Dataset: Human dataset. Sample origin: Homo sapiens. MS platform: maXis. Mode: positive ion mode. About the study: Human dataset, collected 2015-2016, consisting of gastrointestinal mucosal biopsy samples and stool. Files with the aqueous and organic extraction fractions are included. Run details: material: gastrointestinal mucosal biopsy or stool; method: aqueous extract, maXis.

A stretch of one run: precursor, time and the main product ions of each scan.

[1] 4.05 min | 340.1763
110.077	78
121.060	62
130.068	77
169.095	65
184.007	79
196.085	66
201.953	69
201.981	78
218.098	71
223.154	100
232.900	66
243.158	71
279.105	63
337.670	67

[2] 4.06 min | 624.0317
393.970	2
413.976	2
415.972	2
455.985	2
475.993	3
477.988	5
540.006	12
558.015	4
622.029	100
624.028	2

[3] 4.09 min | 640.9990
110.071	21
120.082	31
183.145	31
185.088	24
201.083	24
201.119	22
315.182	21
332.700	21
337.169	22
448.217	29
474.729	20
602.024	100
619.972	25
622.056	23

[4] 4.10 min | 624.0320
393.970	3
415.972	3
455.988	3
475.991	4
477.987	6
540.005	14
541.007	2
558.015	4
622.028	100
624.031	3

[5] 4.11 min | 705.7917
120.081	28
129.102	100
187.072	27
187.145	22
207.113	28
213.082	29
226.119	35
240.137	23
244.128	45
327.200	21
357.169	20
530.195	23
569.255	34
702.390	21

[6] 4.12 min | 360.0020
125.036	62
139.051	62
172.077	63
185.896	63
196.087	76
203.089	61
205.089	66
207.052	62
233.066	84
241.930	61
277.092	100
279.042	65
293.144	68
296.193	61

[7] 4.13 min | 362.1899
110.072	34
129.107	16
161.077	19
187.109	17
188.953	17
207.048	21
236.868	16
267.072	16
277.094	17
317.184	24
320.793	16
348.150	23
360.188	16
362.189	100

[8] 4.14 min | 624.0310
393.972	3
455.988	2
475.993	3
477.989	5
540.005	12
558.015	4
622.029	100
624.031	3

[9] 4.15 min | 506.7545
104.051	20
120.079	17
129.102	100
155.078	22
169.129	16
184.107	16
197.130	23
201.078	25
213.086	38
215.137	34
226.120	29
240.137	22
244.127	27
441.185	20

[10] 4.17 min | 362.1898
99.097	36
120.076	89
129.053	43
129.105	36
160.928	37
173.125	51
197.135	42
204.072	40
217.101	45
225.156	39
242.116	43
319.194	66
323.225	41
362.189	100

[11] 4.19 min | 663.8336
104.051	48
129.100	31
155.087	20
157.096	28
158.097	31
167.086	22
203.120	90
213.090	20
229.153	100
297.150	20
329.142	21
602.018	27
622.029	63
655.823	24

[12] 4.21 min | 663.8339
104.053	25
129.100	91
136.066	28
155.081	31
158.099	34
201.117	34
203.120	56
229.153	93
230.155	25
326.171	34
539.997	29
573.265	26
602.015	48
622.024	100

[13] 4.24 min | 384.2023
129.119	9
159.093	13
234.073	21
247.936	13
261.996	9
266.129	9
295.195	14
298.819	9
320.658	9
331.215	13
374.161	10
381.702	15
382.691	14
384.202	100

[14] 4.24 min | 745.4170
120.086	3
183.149	2
242.109	3
296.094	2
333.162	2
356.181	2
454.224	3
469.760	2
552.350	2
622.036	2
629.344	2
680.357	2
740.418	2
745.416	100

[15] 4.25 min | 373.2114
133.086	57
141.052	34
169.992	34
177.109	100
207.116	51
212.914	42
227.930	65
229.923	44
247.937	55
270.966	36
309.983	35
351.177	41
353.952	39
355.962	38

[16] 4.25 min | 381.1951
111.888	26
120.075	26
145.016	50
189.041	25
207.052	34
218.098	35
233.070	34
240.107	23
251.080	29
277.094	50
313.204	26
341.231	24
359.181	32
381.195	100

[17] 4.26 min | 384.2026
111.039	15
123.045	14
161.058	17
205.129	21
212.963	14
219.120	18
247.930	17
278.098	20
282.032	16
357.230	14
374.107	16
381.195	15
382.194	21
384.201	100

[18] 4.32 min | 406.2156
122.064	3
155.081	4
214.158	3
233.065	6
240.938	3
251.077	4
275.727	4
319.202	3
323.179	3
337.203	4
341.232	4
367.141	3
404.216	8
406.216	100

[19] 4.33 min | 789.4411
110.070	2
129.103	5
189.094	2
226.154	2
260.144	3
303.045	2
377.251	2
509.289	2
534.263	2
677.982	2
678.196	2
732.474	2
738.357	2
789.443	100

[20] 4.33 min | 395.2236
109.913	42
110.071	52
126.099	33
133.085	100
138.946	30
144.075	52
146.093	31
164.090	31
177.108	48
191.018	30
199.094	34
288.080	36
288.148	38
313.198	49

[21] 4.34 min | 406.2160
129.101	9
177.070	5
221.143	5
226.153	8
264.123	5
301.152	6
321.220	7
329.120	6
339.222	9
359.259	5
403.894	5
404.210	5
404.712	6
406.217	100

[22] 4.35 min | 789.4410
129.101	4
133.063	3
155.080	6
201.124	3
261.145	5
265.115	5
273.149	3
367.172	4
530.814	3
622.022	5
644.008	3
685.857	4
713.377	5
789.441	100

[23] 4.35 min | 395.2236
133.085	100
136.059	64
143.078	62
149.052	58
177.113	73
186.969	54
196.091	58
221.025	74
258.977	54
280.973	54
287.159	54
310.101	54
320.986	66
331.957	56

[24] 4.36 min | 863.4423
110.069	24
129.104	35
155.082	23
173.128	100
174.134	28
183.152	35
201.122	90
272.156	40
373.207	55
453.252	38
552.310	21
781.383	21
844.780	21
858.247	24

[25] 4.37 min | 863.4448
110.069	27
129.101	31
173.126	100
183.147	41
185.129	21
201.123	40
211.140	26
243.110	33
272.162	48
325.194	28
347.155	23
355.196	21
373.208	24
436.210	22

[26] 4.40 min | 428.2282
103.053	4
110.068	6
120.050	3
120.076	4
175.074	3
197.132	4
233.070	3
308.044	3
324.224	3
403.707	6
425.223	5
425.722	5
426.226	6
428.228	100

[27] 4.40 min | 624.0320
393.968	3
475.993	3
477.989	4
540.005	11
558.015	4
622.029	100
624.029	2

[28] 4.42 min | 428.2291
110.070	6
111.077	3
129.102	7
139.054	6
196.088	3
226.160	4
233.069	5
293.130	5
391.180	5
406.221	6
425.224	4
425.716	5
426.229	4
428.227	100

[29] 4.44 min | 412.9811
104.048	19
110.071	88
129.103	43
130.104	21
133.086	22
143.079	55
168.113	19
191.083	33
201.121	33
213.084	100
223.154	38
244.162	34
246.174	22
251.147	27

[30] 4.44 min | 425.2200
110.071	33
133.086	30
144.074	19
174.075	19
185.010	19
218.098	32
233.066	31
249.125	20
252.181	19
337.272	20
403.211	42
403.717	27
409.409	22
425.219	100

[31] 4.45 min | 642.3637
110.072	45
115.087	60
129.102	69
183.109	74
198.120	49
226.117	100
226.154	50
227.115	58
325.187	93
412.218	45
495.258	50
546.300	52
568.280	48
602.018	64

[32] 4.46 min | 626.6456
110.070	9
120.081	11
129.102	18
159.094	11
187.107	9
213.087	12
414.976	9
539.986	11
540.999	9
542.015	22
558.993	9
623.028	53
624.033	100
625.034	12

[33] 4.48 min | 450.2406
104.053	3
120.079	5
129.102	6
133.088	3
136.074	5
143.080	3
143.115	3
202.126	4
213.083	4
217.096	4
235.106	4
323.228	5
448.739	3
450.241	100

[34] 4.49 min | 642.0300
129.100	68
183.148	48
199.109	45
212.142	46
226.118	76
227.121	58
229.118	82
307.133	51
325.183	70
346.177	46
353.156	44
383.184	43
457.253	54
602.019	100

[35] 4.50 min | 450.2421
120.077	5
129.101	4
133.090	3
136.074	4
189.041	3
201.119	3
213.084	4
251.087	5
341.232	5
425.112	3
447.231	7
447.732	6
448.227	3
450.242	100

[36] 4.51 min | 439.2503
120.083	28
133.086	100
159.068	26
166.083	39
172.035	23
177.112	59
186.121	24
221.136	27
287.153	34
315.158	25
370.685	24
375.181	26
432.119	26
437.230	26

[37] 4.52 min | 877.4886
104.051	7
110.071	16
120.082	8
127.087	8
133.088	9
159.080	7
169.099	8
204.077	8
212.140	8
235.114	8
369.683	8
544.274	10
681.356	7
877.494	100

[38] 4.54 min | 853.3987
110.069	25
129.101	30
136.075	26
235.113	24
237.123	100
265.117	34
266.119	23
412.180	26
444.202	25
540.745	27
589.265	34
589.768	25
647.811	30
853.389	56

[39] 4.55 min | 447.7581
124.087	51
129.105	72
133.088	100
144.075	79
146.093	48
147.114	63
195.090	65
195.122	49
201.122	73
213.084	49
235.107	54
268.063	50
312.383	48
340.246	52

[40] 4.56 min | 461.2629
104.051	37
110.070	45
133.085	84
144.077	93
166.093	43
177.113	100
217.108	31
221.138	60
226.157	42
261.132	37
265.164	32
375.205	35
435.221	33
444.172	31

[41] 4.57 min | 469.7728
110.068	58
129.103	51
133.089	40
166.090	43
177.114	60
189.044	43
196.085	40
233.066	55
240.110	100
259.083	42
262.122	56
277.095	48
305.155	50
447.231	45

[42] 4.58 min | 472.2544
110.072	2
120.080	4
129.100	2
133.084	3
144.073	2
177.110	2
193.065	2
196.086	2
201.126	2
251.148	2
469.246	7
469.745	9
470.254	2
472.255	100

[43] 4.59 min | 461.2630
102.056	30
110.069	22
120.082	29
133.086	89
139.014	26
144.074	42
166.085	49
177.114	100
185.094	20
201.123	24
213.085	21
331.184	20
376.223	20
387.858	19

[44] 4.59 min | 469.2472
120.082	13
127.087	19
133.081	12
144.077	14
177.114	15
187.111	14
217.140	12
221.138	13
233.067	25
262.135	17
277.094	13
447.236	15
447.734	18
469.251	100

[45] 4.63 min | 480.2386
110.072	33
129.101	33
133.087	100
144.076	48
166.088	57
168.108	39
173.127	34
177.116	28
201.118	37
265.161	35
296.114	29
375.191	32
435.227	33
437.230	34

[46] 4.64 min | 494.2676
110.073	1
120.080	2
129.102	1
144.077	3
177.110	2
187.102	2
277.098	1
288.144	1
469.252	1
488.409	1
491.259	5
491.758	6
492.266	3
494.268	100

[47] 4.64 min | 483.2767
129.103	18
130.068	15
133.086	100
144.076	45
145.065	16
166.087	28
176.094	15
177.111	82
188.098	15
201.124	15
213.083	16
243.115	16
375.207	17
392.169	19

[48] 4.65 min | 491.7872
120.077	37
129.102	100
133.088	67
144.076	50
196.081	67
226.152	41
233.067	56
240.110	38
265.163	40
277.095	98
303.119	51
321.132	44
469.246	37
469.754	37

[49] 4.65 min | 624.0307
393.971	3
413.976	2
455.985	2
475.993	3
477.988	4
540.005	11
558.014	4
622.029	100
624.032	3

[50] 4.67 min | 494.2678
110.068	2
120.078	2
129.104	4
133.084	4
136.080	2
143.077	2
144.077	2
166.089	2
177.119	3
187.109	2
189.043	2
491.259	6
491.762	5
494.268	100

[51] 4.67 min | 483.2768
124.083	47
129.103	54
133.086	91
134.090	41
144.074	57
159.082	37
166.091	59
177.111	100
199.104	39
201.126	53
221.136	43
226.160	36
328.149	45
347.161	37

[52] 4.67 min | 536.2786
104.053	14
120.079	50
129.101	26
181.095	18
199.107	23
206.098	68
207.112	21
248.160	36
251.121	100
252.121	22
331.200	17
349.209	24
428.252	24
446.260	40

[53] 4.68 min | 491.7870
120.080	51
133.084	61
174.069	47
201.121	41
221.062	34
226.155	36
227.102	38
284.125	41
296.128	35
323.160	37
382.129	36
469.245	100
469.753	42
470.241	54

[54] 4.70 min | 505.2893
102.062	16
110.069	16
111.069	16
120.082	23
129.102	19
133.086	100
144.074	34
166.089	16
171.108	16
177.111	62
210.109	16
212.095	15
221.139	17
342.174	14

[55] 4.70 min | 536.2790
120.082	45
129.102	37
171.114	16
173.128	17
199.109	16
206.100	42
226.156	15
248.163	15
251.120	100
252.121	16
264.134	23
330.180	16
349.201	25
446.257	23

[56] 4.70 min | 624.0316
393.971	2
455.987	3
475.992	2
477.988	5
540.006	11
558.017	4
622.029	100
624.031	3

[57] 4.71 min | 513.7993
110.069	47
133.088	64
174.069	100
177.109	94
187.110	47
201.120	64
221.141	46
240.112	54
262.123	52
278.099	45
280.950	49
303.117	48
491.267	94
497.233	58

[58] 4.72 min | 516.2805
133.086	3
136.075	2
166.091	2
171.079	1
177.110	1
201.082	2
226.157	2
227.151	1
240.109	2
262.132	2
513.271	6
513.777	6
514.275	3
516.280	100

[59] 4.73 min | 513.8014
129.100	53
152.056	64
177.107	92
196.083	100
201.129	59
233.065	54
235.118	65
240.109	68
284.133	50
321.118	64
335.195	48
349.164	48
350.168	59
505.748	52

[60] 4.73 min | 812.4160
110.070	16
127.087	16
171.111	13
199.106	30
233.165	36
261.160	22
282.147	15
300.153	19
318.165	100
319.168	37
330.176	58
348.193	30
465.233	21
812.409	21
